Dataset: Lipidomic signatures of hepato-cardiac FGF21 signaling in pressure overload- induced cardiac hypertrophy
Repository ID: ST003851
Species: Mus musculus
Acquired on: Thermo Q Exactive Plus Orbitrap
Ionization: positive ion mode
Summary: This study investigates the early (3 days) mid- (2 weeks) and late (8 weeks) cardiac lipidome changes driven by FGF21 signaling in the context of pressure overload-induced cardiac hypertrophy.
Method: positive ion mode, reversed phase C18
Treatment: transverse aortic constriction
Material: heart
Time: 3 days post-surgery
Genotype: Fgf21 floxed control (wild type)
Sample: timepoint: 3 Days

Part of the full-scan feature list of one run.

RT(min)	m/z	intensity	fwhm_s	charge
18.84	237.1484	9.9e4	123	-
18.84	234.1487	7.4e4	125	-
18.85	339.3445	1.1e5	58	-
18.85	188.0536	6.5e4	88	-
18.86	528.4109	3.8e5	303	-
18.86	492.4048	1.3e5	147	-
18.86	378.2121	9.7e4	136	-
18.86	384.2743	9.6e4	155	-
18.86	530.3692	9.5e4	144	-
18.86	360.2748	8.9e4	155	-
18.86	678.4793	8.5e4	134	-
18.86	240.2281	8.0e4	100	-
18.86	530.3330	6.9e4	97	-
18.86	562.3950	6.5e4	71	-
18.86	253.1796	6.3e4	82	-
18.88	225.2091	1.4e6	112	-
18.88	211.1935	1.4e6	125	-
18.88	213.1905	4.6e5	125	-
18.88	484.3844	3.9e5	305	-
18.88	418.2798	3.1e5	186	-
18.88	446.3112	3.0e5	173	-
18.88	476.3217	2.2e5	225	-
18.88	416.3004	2.2e5	225	-
18.88	420.2953	2.1e5	233	-
18.88	376.2689	2.1e5	236	-
18.88	504.3531	2.0e5	236	-
18.88	358.2587	2.0e5	236	-
18.88	614.4844	1.2e5	153	-
18.88	534.3638	1.1e5	148	-
18.88	445.1201	1.0e5	12	-
18.88	193.1223	9.9e4	149	-
18.88	418.3161	9.2e4	151	-
18.88	532.3849	9.2e4	153	-
18.88	371.1010	8.5e4	11	-
18.88	436.2909	7.8e4	126	-
18.88	428.3370	7.5e4	129	-
18.88	431.3212	6.9e4	54	-
18.88	429.3254	6.8e4	24	-
18.88	416.3370	6.6e4	107	-
18.88	516.3901	6.4e4	101	-
18.88	501.3748	6.3e4	86	-
18.89	228.1049	2.5e5	71	-
18.89	356.2431	1.4e5	189	-
18.89	444.3320	1.1e5	157	-
18.89	648.4622	9.0e4	111	-
18.89	487.3591	8.9e4	136	-
18.89	348.2013	7.6e4	125	-
18.91	241.2217	1.9e5	110	-
18.91	661.4930	8.5e4	136	-
18.91	405.2677	7.1e4	85	-
18.91	520.3121	6.5e4	53	-
18.92	239.2247	5.9e5	111	-
18.92	227.2061	4.8e5	112	1
18.92	226.2125	1.7e5	113	-
18.92	488.3218	1.5e5	184	-
18.92	329.1051	7.5e4	30	-
18.92	590.3904	7.0e4	121	-
18.93	212.1969	1.6e5	111	-
18.93	280.2381	6.4e4	96	-
18.95	167.1178	3.3e5	279	-
18.95	229.2273	2.9e5	11	-
18.95	286.3101	2.8e5	227	-
18.95	230.2476	2.6e5	231	-
18.95	748.5424	1.4e5	157	-
18.95	185.1648	1.2e5	46	-
18.95	182.1903	1.1e5	166	-
18.95	195.1856	1.0e5	159	-
18.95	245.1647	9.6e4	136	-
18.95	246.2426	8.4e4	161	-
18.95	457.3207	8.2e4	7	-
18.95	213.1597	7.5e4	124	-
18.95	342.2480	6.7e4	5	-
18.95	722.5066	6.4e4	10	-
18.95	836.5934	6.3e4	52	-
18.95	181.1699	6.1e4	8	-
18.97	346.3101	1.1e6	7	1
18.97	514.5350	7.6e5	71	1
18.97	486.5034	7.3e5	19	1
18.97	458.4719	5.9e5	8	1
18.97	473.2647	5.8e5	6	1
18.97	374.3414	4.5e5	7	1
18.97	348.3257	4.0e5	7	-
18.97	242.2840	3.3e5	176	-
18.97	542.5662	2.6e5	12	-
18.97	298.3466	2.5e5	7	-
18.97	326.3784	2.3e5	8	-
18.97	258.2789	2.3e5	240	-
18.97	176.1281	2.3e5	21	-
18.97	180.1019	2.3e5	74	-
18.97	270.3152	2.2e5	235	-
18.97	376.3570	1.7e5	5	-
18.97	550.6288	1.4e5	173	1
18.97	343.2951	1.1e5	14	-
18.97	157.1699	1.0e5	7	-
18.97	298.2221	8.2e4	16	-
18.97	243.0192	7.4e4	8	-
18.97	300.2894	6.6e4	8	-
18.97	520.3328	6.2e4	6	-
19.00	284.3309	3.5e5	6	-
19.00	242.2590	2.2e5	6	-
